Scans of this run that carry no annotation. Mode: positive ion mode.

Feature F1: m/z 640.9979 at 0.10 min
strong (>30%): 641.000 602.029 546.919 518.713 488.847
medium (5-30%): 624.026 622.047 584.764 582.750 547.818 540.005 537.761 517.884 491.915 461.727 453.748 408.850 402.952

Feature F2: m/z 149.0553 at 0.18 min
strong (>30%): 149.058
medium (5-30%): 146.031 110.006 105.033

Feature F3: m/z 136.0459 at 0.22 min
strong (>30%): 136.045
medium (5-30%): 116.996 76.072

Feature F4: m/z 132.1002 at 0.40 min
strong (>30%): 132.098 86.093
medium (5-30%): 122.022 118.985 113.961
weak (<5%): 85.061

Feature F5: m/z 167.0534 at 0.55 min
strong (>30%): 167.055
medium (5-30%): 143.996 124.046 84.958
weak (<5%): 148.042 142.062 126.013 125.987 123.057 102.967

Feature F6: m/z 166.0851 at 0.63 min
strong (>30%): 166.084 120.078
medium (5-30%): 131.046
weak (<5%): 150.057 149.061 144.094 143.980 136.951 136.011 130.997 125.986 121.081 120.963 110.034 103.052 84.953

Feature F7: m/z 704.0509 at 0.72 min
strong (>30%): 644.013
medium (5-30%): 645.059 645.008
weak (<5%): 644.493 604.810 594.618 592.242 571.799 566.744 562.759 538.004 497.843 496.815 463.992 365.141 188.058 167.072 83.018

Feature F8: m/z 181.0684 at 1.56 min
strong (>30%): 181.072
medium (5-30%): 167.064 159.965 141.958 135.053 124.055 107.027
weak (<5%): 163.043 146.995 140.960 137.015 131.966 124.036 113.961 84.955

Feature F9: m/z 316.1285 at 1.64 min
strong (>30%): 150.057 149.057
medium (5-30%): 292.893 255.022 250.930 237.867 196.980 172.941 136.822
weak (<5%): 259.028 213.003 166.944

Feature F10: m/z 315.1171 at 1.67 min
strong (>30%): 149.058
medium (5-30%): 313.123 291.039 274.912 256.991 255.020 250.939 214.996 177.892 150.063 136.933 105.036

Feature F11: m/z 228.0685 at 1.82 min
strong (>30%): 228.069
medium (5-30%): 217.064 204.967 203.977 199.961 198.076 186.951 169.103 168.064 163.949 150.053 149.050 141.954
weak (<5%): 107.950

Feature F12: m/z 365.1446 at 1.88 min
strong (>30%): 365.141
medium (5-30%): 335.010 323.121 318.900 315.139 296.965 296.864 292.953 286.070 266.914 243.031 83.019

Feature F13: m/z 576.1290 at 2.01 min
strong (>30%): 415.082 397.072
medium (5-30%): 514.070 488.931 416.088 415.003 399.071 398.079 396.814 379.061 353.093 346.107 327.101 254.034 237.031 236.027 210.042 180.060

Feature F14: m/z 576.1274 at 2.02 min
strong (>30%): 415.082 397.074
medium (5-30%): 416.088 399.090 398.071 397.049 337.105 254.032 236.028 218.010 180.064
weak (<5%): 402.054 401.085 345.032 210.045 192.034 182.073 174.032

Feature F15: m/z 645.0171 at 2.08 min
strong (>30%): 645.018 460.466 337.110
medium (5-30%): 641.006 622.022 601.989 590.741 586.791 528.853 525.995 485.882 455.137 428.799 407.020 400.900 383.972 267.071

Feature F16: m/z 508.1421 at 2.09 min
strong (>30%): 508.144 198.057 151.097
medium (5-30%): 466.978 455.506 438.299 358.879 335.024 316.972 240.892 200.058 200.039 199.059 183.042 180.045 168.098 167.087 166.089

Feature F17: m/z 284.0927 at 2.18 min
strong (>30%): 278.094 277.084 270.072 259.082 147.075 91.051
medium (5-30%): 284.095 262.092 236.058 224.060 224.025 221.048 211.119 202.067 196.001 169.121 147.039 123.052

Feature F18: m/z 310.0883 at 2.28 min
strong (>30%): 181.041 130.047
medium (5-30%): 304.021 299.021 286.005 283.001 281.008 263.990 262.989 219.056 199.030 182.040 181.000 177.023 158.014 153.054 149.057 120.014

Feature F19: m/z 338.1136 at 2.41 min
strong (>30%): 259.189 258.185
medium (5-30%): 315.085 296.872 271.998 271.057 271.036 258.862 201.128 157.067 114.958 83.016

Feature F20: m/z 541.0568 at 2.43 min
strong (>30%): 271.030
medium (5-30%): 538.130 503.162 500.991 497.110 481.051 435.003 416.908 386.992 377.072 373.361 327.004 308.094 307.097 273.029 272.034 270.949 156.010

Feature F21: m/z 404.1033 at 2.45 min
strong (>30%): 228.068
medium (5-30%): 404.105 337.108 316.886 285.070 230.064 229.068 186.992
weak (<5%): 361.094 358.155 338.106 300.915 296.066 286.140 279.911 180.064 168.065 149.096

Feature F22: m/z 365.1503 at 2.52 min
strong (>30%): 346.091 338.207 321.135 304.036 296.021 281.086 254.979 243.101 242.886 241.069 219.979 169.117

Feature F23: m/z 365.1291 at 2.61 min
strong (>30%): 359.008 314.046 311.055 207.051 192.879 185.035 169.119 148.889

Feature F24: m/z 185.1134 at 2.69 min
strong (>30%): 185.114
medium (5-30%): 182.016 181.122 163.111 162.993 156.893 155.976 153.954 153.044 145.103 144.995 105.934
weak (<5%): 183.127

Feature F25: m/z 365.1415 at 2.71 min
strong (>30%): 365.140
medium (5-30%): 363.255 335.013 323.190 320.920 315.213 280.884 262.067 249.136 229.059 190.140 181.020 169.116 168.100 164.052 151.094 133.085

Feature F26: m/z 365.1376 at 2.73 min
strong (>30%): 365.136
medium (5-30%): 356.955 306.984 303.090 285.935 268.000 256.956 247.073 246.954 236.009 176.974 137.083

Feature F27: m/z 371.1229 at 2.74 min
strong (>30%): 371.122 221.030 190.082
medium (5-30%): 355.958 353.119 341.183 340.850 338.003 329.998 295.901 270.882 220.033 204.028 191.089
weak (<5%): 348.753 245.932 238.045 103.049

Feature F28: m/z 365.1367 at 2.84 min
strong (>30%): 365.136
medium (5-30%): 304.949 214.055 198.040 184.092 168.098 166.074 153.122 152.087 150.087 124.127 120.077
weak (<5%): 300.787 299.149 289.875 225.993 184.065 137.063

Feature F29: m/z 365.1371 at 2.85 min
strong (>30%): 365.135
medium (5-30%): 363.036 349.196 342.052 340.979 326.376 302.893 269.115 217.117 214.054 198.043 187.961 187.064 184.097 169.103 168.105 151.088 149.072

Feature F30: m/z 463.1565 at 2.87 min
strong (>30%): 463.161 287.129
medium (5-30%): 460.035 439.050 422.990 421.479 416.217 393.016 305.131 291.120 289.130 287.099 285.942 267.160 251.003 224.938 186.133 185.081

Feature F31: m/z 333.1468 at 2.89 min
strong (>30%): 331.130 182.062 149.059
medium (5-30%): 331.231 316.107 277.152 267.079 265.087 262.932 257.133 248.993 207.023 184.060 166.034 152.087 151.092 150.086 150.058

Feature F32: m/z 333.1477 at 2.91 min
strong (>30%): 331.130
medium (5-30%): 333.143 331.086 306.944 150.092 149.060 145.102
weak (<5%): 316.095 315.093 301.170 291.110 283.135 255.131 252.015 227.103 210.884 182.063 152.089

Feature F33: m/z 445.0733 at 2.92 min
strong (>30%): 365.119 182.062
medium (5-30%): 367.129 366.122 331.870 325.287 300.170 299.071 285.134 282.161 261.103 184.073 184.056 183.087 183.064 152.089 151.805 151.096

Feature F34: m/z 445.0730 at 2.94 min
strong (>30%): 365.117 182.063
medium (5-30%): 396.886 366.127 336.009 319.043 300.168 283.000 253.162 253.131 251.185 206.121 184.065 183.064 151.100 136.092 136.074 125.093

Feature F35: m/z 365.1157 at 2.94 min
strong (>30%): 363.199 348.152 344.062 323.077 320.896 280.949 268.983 265.962 262.946 235.121 186.922 182.069 170.017 144.095 83.087

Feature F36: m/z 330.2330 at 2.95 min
strong (>30%): 330.229 149.058
medium (5-30%): 313.217 299.070 277.906 273.155 272.134 271.210 271.160 257.091 243.953 197.051 165.028 149.042 145.099 110.104 97.096 83.018

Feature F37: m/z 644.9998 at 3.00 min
strong (>30%): 641.501 586.087 555.513 524.903 501.780 466.507 459.344 440.101 404.016 398.955 390.866 331.211 331.120 324.139 299.108 265.165 196.959 178.994

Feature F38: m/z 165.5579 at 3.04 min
strong (>30%): 155.051 148.073 100.057
medium (5-30%): 163.053 154.048 154.032 146.058 143.995 142.046 126.054 125.986 109.061 85.038 84.952

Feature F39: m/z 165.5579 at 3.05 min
strong (>30%): 163.051 155.052 148.074 134.065 126.060 125.055 117.053 99.052 89.953 84.958

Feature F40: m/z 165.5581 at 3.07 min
strong (>30%): 146.059 125.981 84.956
medium (5-30%): 144.007 143.990 124.086 102.967

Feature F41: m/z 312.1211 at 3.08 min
strong (>30%): 312.121
medium (5-30%): 310.201 201.014 149.106 149.058 132.088 85.024
weak (<5%): 309.091 293.023 269.106 261.073 250.957 230.070 209.112 196.104 185.071 174.995 170.091

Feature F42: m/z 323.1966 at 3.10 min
strong (>30%): 323.197
medium (5-30%): 288.227 287.225 281.074 259.991 252.736 228.017 227.143 221.087 214.126 213.128 175.074 76.100 75.096
weak (<5%): 270.950 212.106

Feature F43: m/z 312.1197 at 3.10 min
strong (>30%): 312.122 310.203 85.025
medium (5-30%): 253.135 251.117 235.115 229.061 149.092 149.058 121.095
weak (<5%): 295.193 271.992 269.092 260.126 177.036 164.920 107.039 93.067

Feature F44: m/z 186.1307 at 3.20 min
strong (>30%): 163.112 145.105
medium (5-30%): 186.130 181.951 181.125 181.095 179.951 166.070 165.109 163.939 163.058 163.001 145.933 145.018 127.092 107.045
weak (<5%): 167.038 105.927

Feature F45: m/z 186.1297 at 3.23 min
strong (>30%): 163.115
medium (5-30%): 181.125 164.117 163.164 162.997 162.012 146.108 145.102 144.941 141.086 127.091 123.935 121.063 116.980 93.029 84.953 77.000 75.023

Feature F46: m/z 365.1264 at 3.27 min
strong (>30%): 343.015 308.982 306.906 305.200 279.864 275.968 269.015 268.091 266.908 252.986 242.954 230.940 228.939 223.093 158.964

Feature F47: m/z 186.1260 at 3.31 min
strong (>30%): 163.113
medium (5-30%): 181.123 166.954 163.194 162.964 162.021 145.102 144.985 136.080 127.092 102.967 93.035 87.041 75.026
weak (<5%): 164.112 117.070

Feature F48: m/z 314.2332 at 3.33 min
strong (>30%): 314.237 149.058
medium (5-30%): 274.904 273.107 256.159 255.150 223.024 157.044 144.103 83.019
weak (<5%): 288.897 282.195 277.209 257.168 251.090 208.053 195.053 150.058

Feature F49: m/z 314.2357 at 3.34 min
strong (>30%): 314.235 255.158 149.059
medium (5-30%): 284.035 265.073 252.952 250.092 246.011 230.162 195.997 171.150 154.127 154.054 150.067 143.092 105.032 85.026
weak (<5%): 141.092

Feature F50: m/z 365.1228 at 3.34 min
strong (>30%): 363.167 363.005 352.092 350.856 347.216 319.132 311.989 287.168 287.139 286.135 280.953 271.120 264.063 263.050 208.963 186.116 183.109 81.065

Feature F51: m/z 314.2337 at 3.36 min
strong (>30%): 314.237 255.156 149.059
medium (5-30%): 297.876 225.067 215.006 213.009 150.064 140.996 106.034 105.030 85.026
weak (<5%): 250.913 194.993 150.045 107.077

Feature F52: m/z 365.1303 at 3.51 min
strong (>30%): 365.135
medium (5-30%): 362.756 343.170 336.104 332.004 304.950 285.066 283.748 268.976 256.931 250.062 243.097 240.966 235.087 221.050 208.849 193.143 111.055

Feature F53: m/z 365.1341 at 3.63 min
strong (>30%): 365.136
medium (5-30%): 341.013 336.870 317.085 288.983 286.137 265.031 236.872 212.974 193.136 120.029
weak (<5%): 363.212 363.058

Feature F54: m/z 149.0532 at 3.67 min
strong (>30%): 149.057
medium (5-30%): 146.081 146.041 126.041 80.987

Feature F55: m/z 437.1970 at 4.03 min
strong (>30%): 437.197
medium (5-30%): 432.259 419.895 414.835 395.138 392.991 384.995 364.913 349.088 348.012 335.036 328.947 309.098 260.920 217.952 196.059 157.990 150.931

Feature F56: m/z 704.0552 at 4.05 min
strong (>30%): 644.002
medium (5-30%): 701.014 662.947 645.011 644.960 641.995 622.029 621.564 571.056 435.848 407.059 366.013 359.051 322.031 279.980 169.016 164.919 159.022

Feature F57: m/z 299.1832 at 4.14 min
strong (>30%): 299.181
medium (5-30%): 297.241 283.287 276.073 257.998 253.177 240.959 219.025 196.029 175.093 170.152 155.151
weak (<5%): 270.108

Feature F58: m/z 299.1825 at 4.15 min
strong (>30%): 299.187
medium (5-30%): 274.905 190.010
weak (<5%): 284.296 273.089 270.114 261.236 260.085 253.174 211.167 189.030 178.989 162.043 161.980 157.007 105.029

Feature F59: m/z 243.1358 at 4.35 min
strong (>30%): 243.137
medium (5-30%): 179.912
weak (<5%): 217.069 213.107

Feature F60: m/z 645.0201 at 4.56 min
strong (>30%): 645.018 591.074 583.416 571.390 560.764 505.717 488.397 479.927 467.916 460.990 368.996 340.895 313.113

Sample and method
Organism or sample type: Homo sapiens
Acquired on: maXis
Study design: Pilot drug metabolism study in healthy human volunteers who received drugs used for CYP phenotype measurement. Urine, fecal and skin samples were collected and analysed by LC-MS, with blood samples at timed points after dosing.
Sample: material: urine; clinical group: healthy
Study: DrugMetabolism
Repository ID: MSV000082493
